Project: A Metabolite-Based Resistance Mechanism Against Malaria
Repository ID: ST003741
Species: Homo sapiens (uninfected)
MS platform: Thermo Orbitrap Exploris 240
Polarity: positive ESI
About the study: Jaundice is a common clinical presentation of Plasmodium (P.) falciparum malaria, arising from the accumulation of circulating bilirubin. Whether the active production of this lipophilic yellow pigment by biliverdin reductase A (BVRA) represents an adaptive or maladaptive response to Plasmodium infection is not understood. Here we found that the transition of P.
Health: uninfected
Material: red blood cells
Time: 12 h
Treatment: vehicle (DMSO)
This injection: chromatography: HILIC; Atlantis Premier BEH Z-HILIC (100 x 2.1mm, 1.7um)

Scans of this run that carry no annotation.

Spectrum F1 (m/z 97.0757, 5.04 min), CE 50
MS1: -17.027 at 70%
strong (>30%): 97.0759
medium (5-30%): 65.5429

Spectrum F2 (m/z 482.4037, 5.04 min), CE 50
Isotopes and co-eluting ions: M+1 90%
strong (>30%): 82.3501 84.8623 86.4576 89.0595 96.8906 360.5967 473.6595

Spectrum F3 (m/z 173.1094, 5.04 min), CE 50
strong (>30%): 70.0886 126.1015 127.1045

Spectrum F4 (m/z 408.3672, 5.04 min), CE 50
strong (>30%): 61.9612 70.7792 90.7385 94.5510 97.4135 242.7102 278.7665

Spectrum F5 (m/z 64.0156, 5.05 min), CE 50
strong (>30%): 40.2910 42.7981 44.0602 46.0854 48.3642 50.8760 51.6124 53.1816 54.0614 56.1461 56.3872 57.2455 58.2905 61.1079 61.4537 61.6091

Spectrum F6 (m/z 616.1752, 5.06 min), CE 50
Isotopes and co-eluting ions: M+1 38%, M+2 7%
strong (>30%): 497.1415 498.1496 557.1624 616.1756
medium (5-30%): 482.1173 483.1255
weak (<5%): 467.0927 468.1028 469.1099 470.1173 481.1079 484.1343 496.1349

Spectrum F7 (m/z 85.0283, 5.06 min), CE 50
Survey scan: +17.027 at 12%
strong (>30%): 85.0283
medium (5-30%): 57.0334

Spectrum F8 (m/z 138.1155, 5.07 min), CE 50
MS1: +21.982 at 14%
strong (>30%): 91.1067 92.1102
medium (5-30%): 47.0532

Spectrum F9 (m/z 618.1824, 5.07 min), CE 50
strong (>30%): 501.1378 560.1536
medium (5-30%): 82.1003 127.0883 424.2791

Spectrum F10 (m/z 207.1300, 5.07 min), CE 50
strong (>30%): 85.0284 86.0317 87.0331 88.0357 207.1311
medium (5-30%): 160.9398

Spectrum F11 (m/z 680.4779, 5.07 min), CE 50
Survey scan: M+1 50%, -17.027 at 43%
strong (>30%): 74.2810 131.6837 274.4316 554.2944 646.9312

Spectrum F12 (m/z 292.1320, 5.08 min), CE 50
strong (>30%): 60.0809 260.1062
medium (5-30%): 90.0251 119.9077

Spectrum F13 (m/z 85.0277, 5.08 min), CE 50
strong (>30%): 85.0283
medium (5-30%): 42.6696 57.0336 67.1977
weak (<5%): 61.6825

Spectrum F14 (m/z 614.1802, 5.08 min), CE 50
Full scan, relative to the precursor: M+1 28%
strong (>30%): 495.1481 496.1528 555.1695 614.1815
medium (5-30%): 465.1687

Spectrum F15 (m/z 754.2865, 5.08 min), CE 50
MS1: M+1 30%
strong (>30%): 497.1426 498.1517 557.1671 616.1779
medium (5-30%): 81.9633 330.8326

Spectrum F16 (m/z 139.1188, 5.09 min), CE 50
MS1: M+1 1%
strong (>30%): 92.1101
medium (5-30%): 47.0531 139.1191
weak (<5%): 46.0642

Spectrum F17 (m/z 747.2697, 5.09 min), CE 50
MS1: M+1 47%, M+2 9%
strong (>30%): 497.1424 498.1483 557.1616 616.1755
medium (5-30%): 483.1285 616.3019
weak (<5%): 99.0576 497.2266 585.2993

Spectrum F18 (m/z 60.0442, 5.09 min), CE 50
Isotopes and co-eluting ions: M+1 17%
strong (>30%): 43.0178 60.0443
weak (<5%): 42.0338

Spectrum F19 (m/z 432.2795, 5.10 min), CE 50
strong (>30%): 51.7333 61.0372 89.0609 99.9739 103.4628 140.4786 197.6187

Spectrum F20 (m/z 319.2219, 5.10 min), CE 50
strong (>30%): 50.3062 60.2192 73.8063 77.6776 81.8282 100.3585 125.8697 284.9620

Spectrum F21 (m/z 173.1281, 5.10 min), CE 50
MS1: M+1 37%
strong (>30%): 42.8456 43.2307 44.9123

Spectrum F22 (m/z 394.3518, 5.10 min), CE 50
strong (>30%): 101.0800 192.9636 195.8334 204.7610 361.8470 394.3481

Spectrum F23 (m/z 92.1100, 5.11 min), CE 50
strong (>30%): 46.0643 47.0532 92.1101
medium (5-30%): 42.0337 44.0486

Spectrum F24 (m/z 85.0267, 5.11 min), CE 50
strong (>30%): 85.0283
medium (5-30%): 57.0337 76.5790
weak (<5%): 51.3601 54.4925 55.9769

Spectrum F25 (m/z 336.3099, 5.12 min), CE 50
strong (>30%): 68.5830 102.1866 106.7486

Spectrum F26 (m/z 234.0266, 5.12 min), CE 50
strong (>30%): 80.8262 94.1646 95.4942 125.5553 130.6915 168.2416

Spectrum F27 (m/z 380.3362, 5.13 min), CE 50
strong (>30%): 50.3131 89.0602 90.9186 93.1922 94.1281 94.2178 117.5414 122.2404 125.5719

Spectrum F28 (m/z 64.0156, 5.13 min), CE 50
strong (>30%): 44.4030 44.7283 48.9954 54.6348

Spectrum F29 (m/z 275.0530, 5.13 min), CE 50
strong (>30%): 61.9649 72.8482 90.3312 116.8216 141.1849 152.4505 212.4122 223.4077 228.8929

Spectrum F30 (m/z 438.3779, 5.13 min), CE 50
strong (>30%): 56.5054 60.6684 89.0600 100.6657 213.1897 294.4112

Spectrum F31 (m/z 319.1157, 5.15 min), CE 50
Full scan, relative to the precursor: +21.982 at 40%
strong (>30%): 59.9269 86.0965 172.9994 194.7942 251.7581

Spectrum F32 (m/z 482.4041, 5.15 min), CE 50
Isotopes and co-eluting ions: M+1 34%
strong (>30%): 89.0599 191.1150 260.8872 346.8329

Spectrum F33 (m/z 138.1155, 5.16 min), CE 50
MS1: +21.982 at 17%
strong (>30%): 91.1068 92.1099
medium (5-30%): 47.0532

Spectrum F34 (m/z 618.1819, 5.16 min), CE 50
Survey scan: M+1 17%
strong (>30%): 501.1392 560.1565
medium (5-30%): 70.9655 500.1469

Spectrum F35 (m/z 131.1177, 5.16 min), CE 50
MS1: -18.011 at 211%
strong (>30%): 86.0963
medium (5-30%): 44.0495 131.1177
weak (<5%): 41.0386 43.0543

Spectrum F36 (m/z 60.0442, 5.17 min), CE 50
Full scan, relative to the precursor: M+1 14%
strong (>30%): 43.0178 60.0443
weak (<5%): 42.0337

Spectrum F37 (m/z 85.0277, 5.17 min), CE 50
strong (>30%): 85.0283
medium (5-30%): 48.0088 57.0336
weak (<5%): 43.8381

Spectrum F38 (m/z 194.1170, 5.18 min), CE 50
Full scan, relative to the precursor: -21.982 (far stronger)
strong (>30%): 50.2904 51.4252 58.0651 71.1255 80.1839 135.0444 194.1182

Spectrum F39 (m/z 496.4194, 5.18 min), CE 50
strong (>30%): 65.9526 89.0598 96.6176 110.6733 124.7643 192.8693 224.4679

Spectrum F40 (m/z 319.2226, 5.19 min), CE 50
strong (>30%): 80.0737 94.0818 115.8526 127.9808
